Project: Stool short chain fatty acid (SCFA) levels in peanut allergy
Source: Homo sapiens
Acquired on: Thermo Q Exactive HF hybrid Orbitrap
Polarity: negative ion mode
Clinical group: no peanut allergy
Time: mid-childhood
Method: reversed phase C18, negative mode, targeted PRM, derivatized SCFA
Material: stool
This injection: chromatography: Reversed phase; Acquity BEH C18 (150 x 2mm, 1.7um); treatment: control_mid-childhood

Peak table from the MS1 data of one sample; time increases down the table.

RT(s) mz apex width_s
392 287.9131 5.1e3 10
392 271.9023 4.9e3 6
392 345.8648 4.8e3 5
392 457.8800 4.7e3 7
393 235.9901 1.3e4 7
393 199.8990 1.0e4 2
393 365.8899 9.3e3 6
393 179.0345 8.9e3 5
393 241.8923 7.5e3 19
393 267.8484 5.8e3 39
393 209.8336 5.3e3 9
393 189.0165 4.6e3 2
393 243.0111 7.2e3 30
393 336.0416 6.2e3 2
393 475.8606 4.9e3 11
393 489.8304 6.6e3 17
393 166.0137 5.8e3 1
393 178.9936 5.6e3 38
393 209.9189 5.2e3 12
394 209.0793 1.9e4 4
394 278.0787 9.4e3 3
394 250.0837 5.6e3 2
394 298.8879 5.0e3 17
394 199.0973 5.3e3 11
394 199.8990 8.5e3 3
394 411.8556 6.6e3 13
394 415.8675 6.5e3 32
394 405.1273 4.9e3 2
394 342.1313 9.8e3 2
394 384.8632 7.3e3 30
394 388.1371 5.8e3 2
394 318.8755 5.3e3 5
394 166.0135 4.9e3 2
394 266.9904 4.8e3 7
395 191.1074 5.6e3 27
395 288.9151 5.2e3 13
395 423.8438 4.6e3 2
395 317.8928 7.6e3 26
395 421.8430 6.2e3 9
395 332.9326 4.8e3 6
395 239.1231 4.6e3 5
396 294.9154 4.9e3 6
396 280.0080 4.9e3 7
396 308.9075 5.9e3 41
396 284.9324 5.8e3 15
396 265.9110 8.6e3 44
396 238.0835 7.4e3 3
396 400.1119 5.9e3 3
396 422.9459 5.5e3 12
397 174.8868 8.4e3 26
397 183.9127 5.4e3 6
397 355.8559 6.2e3 11
397 172.8675 5.9e3 14
398 295.9058 5.4e3 9
398 280.0945 5.2e3 2
398 169.0864 4.7e3 11
398 239.9352 5.2e3 5
398 261.8928 4.6e3 5
398 199.8993 8.9e3 4
398 271.0506 5.5e3 14
398 423.8439 5.4e3 3
398 194.9665 4.7e3 5
398 166.0137 5.6e3 6
398 318.8756 5.6e3 3
398 276.9227 4.8e3 4
399 299.9351 5.3e3 2
399 309.9640 1.8e4 2
399 344.9797 5.3e3 15
399 377.9514 4.9e3 3
399 199.8991 1.0e4 4
399 211.0462 9.7e3 3
399 237.8977 5.1e3 14
399 255.0111 4.9e3 2
399 167.0708 4.9e3 6
400 266.1151 1.8e4 4
400 243.0124 7.1e3 3
400 354.8964 5.7e3 16
400 363.8894 5.3e3 6
400 468.8978 5.1e3 7
400 363.8765 4.6e3 3
400 236.9124 5.6e3 2
400 377.8445 4.9e3 8
400 161.8934 4.8e3 2
401 174.9146 2.4e4 8
401 234.9344 7.0e3 62
401 193.9319 5.9e3 23
401 156.9151 4.9e3 6
401 365.9029 4.9e3 4
401 237.9078 4.7e3 9
401 182.9213 1.6e4 9
401 246.8867 1.2e4 43
401 249.0324 7.6e3 5
402 234.0523 1.1e4 3
402 366.8881 6.3e3 9
402 355.8559 5.2e3 6
402 165.9301 4.8e3 7
402 160.9148 4.8e3 10
402 448.2200 1.4e4 3
402 235.9626 5.7e3 4
402 193.9264 5.0e3 14
